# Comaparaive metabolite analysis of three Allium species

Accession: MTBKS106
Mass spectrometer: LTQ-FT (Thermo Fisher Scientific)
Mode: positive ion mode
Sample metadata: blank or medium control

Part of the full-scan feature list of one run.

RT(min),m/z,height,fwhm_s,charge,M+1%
49.38,613.177,1.8e4,31,-,-
49.38,855.246,1.6e4,33,-,-
49.41,309.998,6.0e4,31,-,-
49.41,371.102,4.7e4,17,-,-
49.41,1124.726,3.3e4,56,-,-
49.41,684.260,1.8e4,79,-,-
49.41,892.285,1.8e4,21,-,-
49.41,850.278,1.7e4,63,-,-
49.41,816.990,1.7e4,23,-,-
49.41,810.958,1.3e4,44,-,-
49.44,628.185,3.7e4,21,-,-
49.44,464.125,2.6e4,17,-,-
49.44,790.220,1.7e4,27,-,-
49.44,776.271,1.5e4,60,-,-
49.44,376.023,1.5e4,48,-,-
49.44,810.339,1.2e4,13,-,-
49.47,780.229,2.1e4,58,-,-
49.47,685.204,1.7e4,17,-,-
49.47,465.120,1.7e4,19,-,-
49.51,741.215,2.0e4,29,-,-
49.51,594.213,1.9e4,16,-,-
49.54,537.160,4.1e4,31,-,-
49.54,570.327,2.4e4,94,-,-
49.54,1495.679,2.0e4,10,-,-
49.54,716.260,1.4e4,36,-,-
49.57,611.159,3.3e4,83,-,-
49.57,614.166,2.1e4,40,-,-
49.57,745.194,1.3e4,14,-,-
49.57,668.226,8.9e3,13,-,-
49.60,371.102,5.4e4,15,-,-
49.60,1124.760,1.7e4,15,-,-
49.63,708.173,2.1e4,13,-,-
49.67,810.941,3.5e4,33,-,-
49.70,464.125,3.1e4,19,-,-
49.70,1118.696,1.8e4,8,-,-
49.73,380.038,2.7e4,6,-,-
49.73,704.239,1.7e4,57,-,-
49.76,540.949,4.1e4,93,-,-
49.76,628.185,3.0e4,21,-,-
49.76,556.163,1.7e4,25,-,-
49.76,464.142,1.7e4,44,-,-
49.76,792.231,1.6e4,29,-,-
49.76,466.132,1.5e4,17,-,-
49.80,742.181,2.0e4,38,-,-
49.80,537.168,1.7e4,23,-,-
49.80,376.027,1.6e4,21,-,-
49.80,520.131,1.0e4,25,-,-
49.86,403.234,6.5e4,11,-,-
49.86,378.029,6.5e4,21,-,-
49.86,609.314,3.3e4,109,-,-
49.86,780.228,2.4e4,23,-,-
49.86,794.246,2.0e4,27,-,-
49.86,778.265,1.3e4,13,-,-
49.89,776.207,3.3e4,69,-,-
49.89,945.206,3.0e4,50,-,-
49.89,477.326,2.2e4,25,-,-
49.89,539.139,2.0e4,44,-,-
49.89,237.188,1.7e4,15,-,-
49.89,1004.253,1.7e4,25,-,-
49.89,687.173,1.3e4,33,-,-
49.92,702.232,6.4e4,72,-,-
49.92,537.160,3.9e4,72,-,-
49.92,595.157,2.4e4,25,-,-
49.92,630.204,2.3e4,48,-,-
49.92,816.989,2.1e4,25,-,-
49.92,463.111,1.6e4,56,-,-
49.92,776.268,1.1e4,9,-,-
49.92,593.172,1.1e4,9,-,-
49.95,641.575,4.6e4,269,-,-
49.95,965.304,2.3e4,21,-,-
49.95,666.607,1.9e4,21,-,-
49.95,790.221,1.8e4,31,-,-
49.95,705.198,1.6e4,17,-,-
49.95,641.273,1.6e4,13,-,-
49.95,554.187,1.3e4,13,-,-
49.95,686.205,1.3e4,25,-,-
49.98,371.102,5.4e4,21,-,-
49.98,394.360,2.4e4,8,-,-
49.98,538.142,2.1e4,44,-,-
49.98,745.191,1.9e4,17,-,-
49.98,380.042,1.9e4,23,-,-
50.02,625.278,2.8e4,17,-,-
50.02,631.193,2.3e4,17,-,-
50.02,941.291,1.9e4,17,-,-
50.02,1124.759,1.9e4,30,-,-
50.02,718.214,1.9e4,32,-,-
50.05,553.264,2.5e4,34,-,-
50.05,783.189,2.0e4,31,-,-
50.05,470.359,2.0e4,27,-,-
50.05,629.183,1.4e4,50,-,-
50.05,702.257,1.1e4,15,-,-
50.08,716.247,2.8e4,11,-,-
50.08,611.279,2.6e4,13,-,-
50.11,1103.709,2.4e4,11,-,-
50.14,463.144,2.7e4,36,-,-
50.14,817.264,1.8e4,8,-,-
50.18,741.182,4.0e4,119,-,-
50.18,954.865,2.5e4,32,-,-
50.18,745.193,2.1e4,27,-,-
50.18,810.839,1.1e4,21,-,-
50.21,519.133,3.0e4,99,-,-
50.21,947.205,2.1e4,51,-,-
50.21,778.251,2.0e4,40,-,-
50.24,670.175,6.0e4,243,-,-
50.24,1119.735,3.1e4,19,-,-
50.24,628.185,3.0e4,40,-,-
50.24,667.203,2.6e4,69,-,-
50.24,874.183,2.2e4,42,-,-
50.24,465.122,1.9e4,51,-,-
50.24,703.182,1.5e4,29,-,-
50.24,705.185,1.1e4,17,-,-
50.27,553.361,3.3e4,63,-,-
50.27,756.244,1.9e4,30,-,-
50.30,464.125,2.2e4,15,-,-
50.30,237.188,1.6e4,40,-,-
50.30,776.157,1.3e4,23,-,-
50.33,810.372,2.5e4,11,2,60
50.33,555.169,9.9e3,11,-,-
50.37,811.406,4.4e4,48,-,-
50.37,480.159,2.2e4,19,-,-
50.40,445.121,3.1e4,50,-,-
50.40,777.219,2.8e4,15,-,-
50.40,898.637,2.5e4,27,-,-
50.40,850.278,2.1e4,19,-,-
50.40,540.147,1.9e4,10,-,-
50.40,685.261,1.5e4,27,-,-
50.43,703.233,2.0e4,19,-,-
50.43,717.250,1.8e4,15,-,-
50.43,556.166,1.8e4,53,-,-
50.43,377.047,1.5e4,17,-,-
50.43,816.197,1.4e4,21,-,-
50.46,685.176,4.0e4,72,1,47
50.46,810.389,2.7e4,21,-,-
50.46,464.125,1.7e4,13,-,-
50.46,778.204,1.5e4,19,-,-
50.46,376.051,1.2e4,27,-,-
50.49,744.197,6.0e4,111,-,-
50.49,611.278,2.6e4,28,-,-
50.49,718.214,2.0e4,19,-,-
50.49,892.235,1.9e4,19,-,-
50.49,818.262,1.5e4,11,-,-
50.49,470.359,1.4e4,17,-,-
50.52,716.217,5.3e4,201,-,-
50.52,521.138,4.4e4,168,-,-
50.52,815.198,2.2e4,34,-,-
50.52,630.184,1.6e4,17,-,-
50.56,539.139,1.7e4,21,-,-
50.56,668.197,1.5e4,61,-,-
50.56,307.997,1.3e4,19,-,-
50.59,381.037,6.0e4,11,-,-
50.62,704.227,5.3e4,339,-,-
50.62,669.187,3.1e4,53,-,-
50.62,743.179,2.6e4,53,-,-
50.62,777.204,2.4e4,86,-,-
50.62,790.271,1.9e4,44,-,-
50.62,554.187,1.7e4,28,-,-
50.62,685.216,1.7e4,19,-,-
50.62,864.313,1.4e4,9,-,-
50.65,594.159,3.2e4,61,-,-
50.65,1125.731,1.7e4,25,-,-
50.68,755.245,3.9e4,141,-,-
50.68,812.426,2.7e4,84,-,-
50.68,1123.591,1.6e4,11,-,-
50.68,376.028,1.6e4,23,-,-
50.68,855.252,1.5e4,19,-,-
50.68,850.204,1.5e4,17,-,-
50.68,609.326,1.1e4,15,-,-
50.71,704.199,4.1e4,86,-,-
50.71,554.169,3.8e4,78,-,-
50.71,311.996,2.8e4,93,-,-
50.71,758.280,1.9e4,25,-,-
50.71,570.830,1.8e4,23,-,-
50.71,249.207,1.7e4,15,-,-
50.71,684.260,1.5e4,9,-,-
50.71,609.214,1.1e4,15,-,-
50.75,703.202,5.4e4,270,-,-
50.75,612.293,3.1e4,51,-,-
50.75,715.595,2.7e4,19,-,-
50.75,797.149,2.1e4,15,-,-
50.75,469.347,1.6e4,30,-,-
50.78,716.247,3.8e4,40,-,-
50.78,931.229,2.6e4,10,-,-
50.78,643.590,2.5e4,57,-,-
50.78,724.146,2.5e4,34,-,-
50.81,461.332,4.0e4,128,-,-
50.81,611.159,3.1e4,36,-,-
50.81,1072.317,2.4e4,38,1,83
50.81,1255.543,2.0e4,30,-,-
50.84,741.182,4.4e4,38,1,44
50.84,799.163,2.9e4,63,-,-
50.84,631.193,2.8e4,36,-,-
50.84,538.142,2.6e4,53,1,50
50.84,641.273,2.4e4,25,-,-
50.84,625.279,2.2e4,11,-,-
50.84,380.043,1.6e4,46,-,-
50.87,790.234,3.4e4,113,-,-
50.87,377.047,2.3e4,15,-,-
50.87,741.215,2.1e4,59,-,-
50.87,1041.492,2.0e4,30,-,-
50.90,667.193,4.3e4,17,-,-
